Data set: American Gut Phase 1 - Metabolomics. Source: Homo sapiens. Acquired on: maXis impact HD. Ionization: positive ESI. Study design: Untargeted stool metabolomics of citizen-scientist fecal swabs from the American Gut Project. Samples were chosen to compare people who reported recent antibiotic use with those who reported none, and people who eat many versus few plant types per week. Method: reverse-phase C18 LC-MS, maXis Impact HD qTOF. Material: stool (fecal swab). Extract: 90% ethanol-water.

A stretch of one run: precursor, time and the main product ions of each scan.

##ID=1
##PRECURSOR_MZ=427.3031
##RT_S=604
m/z,Int.
427.3067,100.0
90.9782,14.3
165.8516,10.5
242.2929,10.0
245.1138,9.1
418.3416,9.1
424.4901,8.8
107.9649,7.6
167.0642,7.6
237.0035,7.6
382.9937,6.2
107.0474,6.0
357.1506,5.7
357.2032,5.0
424.4489,5.0
425.2870,5.0
380.3252,4.3

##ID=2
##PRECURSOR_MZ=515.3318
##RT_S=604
m/z,Int.
512.3986,100.0
513.3202,37.5
290.8356,34.1
267.1641,32.9
513.4022,29.5
98.9845,28.4
459.2796,28.4
512.5167,28.4
171.1389,27.3
89.0586,26.1
490.9764,25.0
407.3255,23.9
190.9003,22.7
399.2643,22.7
84.0480,21.6
468.3651,21.6
495.8354,21.6
299.0775,20.4
496.9464,19.3
353.2259,18.2
358.9185,18.2
467.3391,18.2

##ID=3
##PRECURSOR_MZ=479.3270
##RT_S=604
m/z,Int.
479.3253,100.0
98.9835,29.0
124.9371,9.9
311.1346,9.9
477.3975,7.3
435.3643,7.0
267.1727,6.8
436.3473,6.5
121.1007,6.1
85.1033,5.7
160.9708,5.4
258.0246,5.0
477.0651,5.0
148.9790,4.7
411.9139,4.7
185.1341,4.3
476.4544,4.3
476.5121,4.3
433.2094,3.9
437.4404,3.6
465.3699,3.6
203.1340,3.2
330.1515,3.0

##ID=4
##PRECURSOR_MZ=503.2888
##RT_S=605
m/z,Int.
501.3380,100.0
457.2795,96.0
458.2768,88.0
501.3667,84.0
140.0857,70.0
449.0856,68.0
109.1031,62.0
437.9550,60.0
486.0464,60.0
437.1834,52.0
478.8932,50.0
386.9727,46.0
462.9759,46.0
347.0371,44.0
204.1858,40.0
334.0955,38.0
445.2473,36.0
399.2394,34.0

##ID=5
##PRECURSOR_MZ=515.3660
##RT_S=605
m/z,Int.
333.1840,100.0
513.3899,75.8
469.3054,62.9
300.0728,56.4
98.9855,51.6
159.0970,51.6
386.2237,46.8
512.4238,46.8
84.0425,45.1
489.8032,45.1
341.1134,41.9
403.2082,40.3
181.9550,38.7
235.8133,35.5
117.0784,33.9
267.1664,33.9
208.9126,32.2
355.3735,32.2
433.1904,29.0
439.8405,29.0
298.7705,25.8

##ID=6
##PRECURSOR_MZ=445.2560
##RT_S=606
m/z,Int.
443.3243,100.0
400.2298,65.0
443.2508,29.9
311.3031,28.2
107.9585,23.9
404.0444,23.1
380.8061,22.2
442.2737,21.4
256.1346,17.9
275.0920,17.9
433.0834,16.2
277.0876,15.4
380.9821,15.4

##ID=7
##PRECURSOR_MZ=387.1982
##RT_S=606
m/z,Int.
387.1977,100.0
385.2556,47.0
341.1964,23.3
147.1227,8.3
245.1023,7.1
140.1779,6.9
285.1575,6.9
125.0956,6.2
95.0824,5.9
385.1917,5.7
80.9482,4.8
347.9917,3.8

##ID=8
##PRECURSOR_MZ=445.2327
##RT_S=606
m/z,Int.
443.2981,100.0
399.2389,64.2
219.0629,23.3
109.1038,18.2
90.9784,17.6
400.2407,14.8
274.0757,13.6
217.0935,12.5
302.2318,12.5
321.1665,12.5
403.1931,11.9
438.4579,11.9
301.1647,11.4
443.3985,10.8
226.0453,10.2

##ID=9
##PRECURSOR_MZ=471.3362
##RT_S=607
m/z,Int.
439.3164,100.0
260.9891,80.8
322.9887,80.8
216.1449,76.9
81.0711,73.1
269.1300,69.2
425.3316,65.4

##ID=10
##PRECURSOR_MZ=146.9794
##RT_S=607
m/z,Int.
123.9644,100.0
146.9805,44.7
133.9593,17.1
125.9693,6.7

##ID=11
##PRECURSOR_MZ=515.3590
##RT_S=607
m/z,Int.
515.3516,100.0
513.3953,20.1
469.3119,8.2
298.1718,6.1
345.1709,4.7
513.3348,4.7
191.1470,4.4
473.2736,4.4
512.3562,4.2
267.1735,4.1
285.1815,4.1
351.1838,3.8
99.0820,3.5
190.8978,3.5
117.0929,3.4
457.2491,3.4
364.1643,3.2
188.9058,3.1
411.2578,3.1
412.3214,2.9
460.0334,2.9
351.0037,2.3
491.8152,2.3

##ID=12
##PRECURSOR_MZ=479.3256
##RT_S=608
m/z,Int.
479.3264,100.0
267.1766,20.2
435.3622,15.0
98.9848,11.2
85.1013,10.0
252.1594,9.0
207.9795,8.1
124.9303,6.4
310.2325,6.4
453.2376,5.9
477.2129,5.9
79.0556,5.5
413.1758,5.5
477.2590,5.5
311.1327,5.2
422.2506,5.2
476.6771,5.0

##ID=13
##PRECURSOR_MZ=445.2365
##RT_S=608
m/z,Int.
445.2421,100.0
443.3327,34.5
443.2960,18.0
399.2240,8.0
429.0962,7.6
399.1856,6.5
119.0879,6.1
148.0271,6.1
146.1128,5.6

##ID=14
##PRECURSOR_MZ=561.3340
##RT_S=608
m/z,Int.
559.3806,100.0
559.5245,20.0
282.2783,11.9
310.3126,9.7
427.2922,6.9
515.3283,5.3
207.1005,5.1
81.0306,5.0
475.2874,4.8
511.8976,4.8
124.0847,4.4
379.8366,4.2
82.9444,4.1
126.0826,4.1
516.3285,4.1

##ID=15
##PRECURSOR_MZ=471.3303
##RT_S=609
m/z,Int.
471.3290,100.0
87.0428,8.2
270.9882,7.6
394.9874,6.5
469.4815,6.3
409.1877,6.1
468.1257,6.1
251.0028,5.9
468.5423,5.9
383.0079,5.7
135.1034,5.5
188.0926,4.6
468.3470,4.0
90.9736,3.8
311.0540,3.8
469.4266,3.8

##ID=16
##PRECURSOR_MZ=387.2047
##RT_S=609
m/z,Int.
387.2010,100.0
385.2572,13.6
177.1108,5.1
385.1387,5.1
91.9808,4.5
385.3113,4.0
109.0937,3.9
123.0793,3.6
134.0570,3.4
342.2065,3.1
218.9973,2.7

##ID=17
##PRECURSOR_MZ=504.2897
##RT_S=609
m/z,Int.
504.2822,100.0
457.2794,49.5
502.3434,17.4
399.2345,16.0
194.9668,10.5
311.2939,9.4
280.1083,7.7
324.0834,7.3
357.1216,7.3
425.2836,7.3
438.1970,7.3
443.3004,7.0
457.1260,6.6
501.8178,6.6
466.1716,6.3
464.4181,5.9
475.3073,5.9
501.3310,5.9

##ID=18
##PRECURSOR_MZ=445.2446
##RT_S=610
m/z,Int.
445.2426,100.0
443.3017,21.2
443.3446,12.4
198.2530,6.8
399.2299,6.6
221.1390,6.4
443.2227,6.4
278.0233,6.2
206.9715,6.0
400.2270,5.8
107.9638,5.3
296.1868,5.1
437.9474,5.1
247.1295,4.9
443.1434,4.5
405.1135,4.1
387.1977,3.6
401.2082,3.6

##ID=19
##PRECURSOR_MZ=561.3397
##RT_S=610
m/z,Int.
559.3818,100.0
559.5246,19.9
311.3130,16.2
282.2777,14.5
559.2514,14.5
515.3212,10.4
457.2841,9.0
559.1507,8.2
559.3048,8.0
309.2767,7.3
393.2334,7.3
124.0865,7.0
117.0910,6.5
519.2723,6.5
187.1447,6.3
130.0577,6.1
538.0317,6.1
272.7114,5.6
299.3056,5.6
353.2696,5.6
558.4341,5.6
279.2406,5.3
411.2671,5.3
191.9860,5.1
310.3044,5.1
212.0118,4.8
379.2119,4.1
541.3882,4.1

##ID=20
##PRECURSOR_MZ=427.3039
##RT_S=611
m/z,Int.
427.3028,100.0
425.2194,8.1
285.0768,6.6
404.9878,6.6
386.9794,6.3
386.9566,6.1
361.9571,5.8
357.1526,5.6
210.2232,5.3
425.0832,5.3
82.9476,5.1
408.3889,4.5

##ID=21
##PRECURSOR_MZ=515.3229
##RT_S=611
m/z,Int.
469.3225,100.0
210.7687,90.2
513.3868,90.2
190.9011,87.8
84.0452,75.6
347.0155,75.6
513.3464,65.9
512.4977,63.4
307.8354,61.0
427.2562,56.1
228.2328,53.7
512.4761,46.4
489.7926,43.9
513.2005,43.9
471.8005,41.5
513.4322,41.5

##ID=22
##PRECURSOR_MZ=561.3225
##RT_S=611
m/z,Int.
561.3220,100.0
559.3859,74.3
559.5153,48.7
310.3089,20.0
515.3253,14.9
282.2806,7.2
345.7769,6.5
231.2007,5.9
165.0892,5.4
175.1287,5.2
479.3230,5.1
118.0974,4.9
299.1411,4.6
311.3053,4.5
457.2893,4.5
423.2412,4.3
320.1285,4.0
369.2302,4.0
558.4056,4.0
559.3229,4.0
190.8969,3.8
278.7977,3.8
371.1760,3.8
557.2096,3.8
249.0012,3.7
124.0895,3.5
281.2954,3.5
125.0789,3.3

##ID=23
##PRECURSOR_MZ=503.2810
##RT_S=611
m/z,Int.
503.2872,100.0
457.2719,15.2
227.9341,8.5
437.1910,7.4
500.3369,6.4
275.1200,5.7
399.2430,5.5
501.3362,5.1
256.2573,4.6
403.2368,4.6
458.2759,4.6
339.1303,4.4
169.0831,3.9

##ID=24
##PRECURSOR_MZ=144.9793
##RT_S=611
m/z,Int.
121.9656,100.0
144.9825,27.3
131.9617,17.1

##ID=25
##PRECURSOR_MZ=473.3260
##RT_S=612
m/z,Int.
471.3261,100.0
98.9846,15.6
435.3967,11.6
233.0300,8.6
267.1591,8.4
471.2706,7.8
84.0438,6.7
203.1070,5.9
435.3504,4.9
471.0451,4.9
289.2850,4.6
247.1504,4.3

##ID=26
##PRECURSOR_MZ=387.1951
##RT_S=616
m/z,Int.
387.1961,100.0
385.2565,46.8
385.2148,10.1
342.1936,9.1
341.1902,7.4
321.3102,6.7
149.0500,6.0
385.2993,6.0
163.1110,5.8
168.0822,5.3
231.2077,5.3
343.1737,4.3
322.3241,3.8
340.3525,3.8

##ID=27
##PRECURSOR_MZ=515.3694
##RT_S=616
m/z,Int.
168.8741,100.0
257.2769,97.1
513.3782,94.3
513.4204,94.3
436.9519,91.4
512.4086,91.4
469.3081,85.7
188.9069,77.1
479.3345,77.1
149.1235,71.4
355.8177,71.4
467.3619,68.6
309.8031,60.0
299.0520,57.1
315.1339,54.3
347.9694,54.3
365.1326,54.3
311.0911,51.4
381.8020,51.4
485.5010,51.4
84.0482,45.7

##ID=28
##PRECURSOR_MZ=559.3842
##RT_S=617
m/z,Int.
559.3776,100.0
380.9634,7.3
335.2256,6.6
538.4203,6.6
458.2849,6.1
189.1610,5.9
230.1162,5.9
384.0720,5.5
87.0418,5.0
399.2245,5.0
515.3254,5.0
516.3068,4.8
203.1227,4.6
278.2904,4.6
311.2988,4.6
415.2416,4.6
125.9776,4.5
514.2877,4.3
540.0280,4.3
541.2427,4.3
177.1178,4.1
457.2750,4.1
521.2607,4.1
314.0892,3.9
495.9784,3.9
556.3608,3.9
557.8192,3.9
496.2835,3.7

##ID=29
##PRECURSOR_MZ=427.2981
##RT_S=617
m/z,Int.
427.3013,100.0
360.9772,8.9
414.3518,8.1
188.1162,7.8
109.1006,7.3
425.4784,7.1
335.2182,6.1
424.4625,6.1
151.1120,5.6
193.0945,5.6
190.8876,5.1
425.2784,4.8
425.1801,4.3

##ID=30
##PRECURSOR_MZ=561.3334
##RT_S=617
m/z,Int.
559.3812,100.0
559.5219,19.1
515.3157,14.8
310.3104,11.0
282.2813,8.1
278.2835,6.1
558.4728,5.8
125.0905,5.4
178.9399,5.4
299.2999,5.1
132.0842,4.9
458.2965,4.9
474.9726,4.9
557.0793,4.7
124.0856,4.5
277.2300,4.5
355.1378,4.3
440.1513,4.3
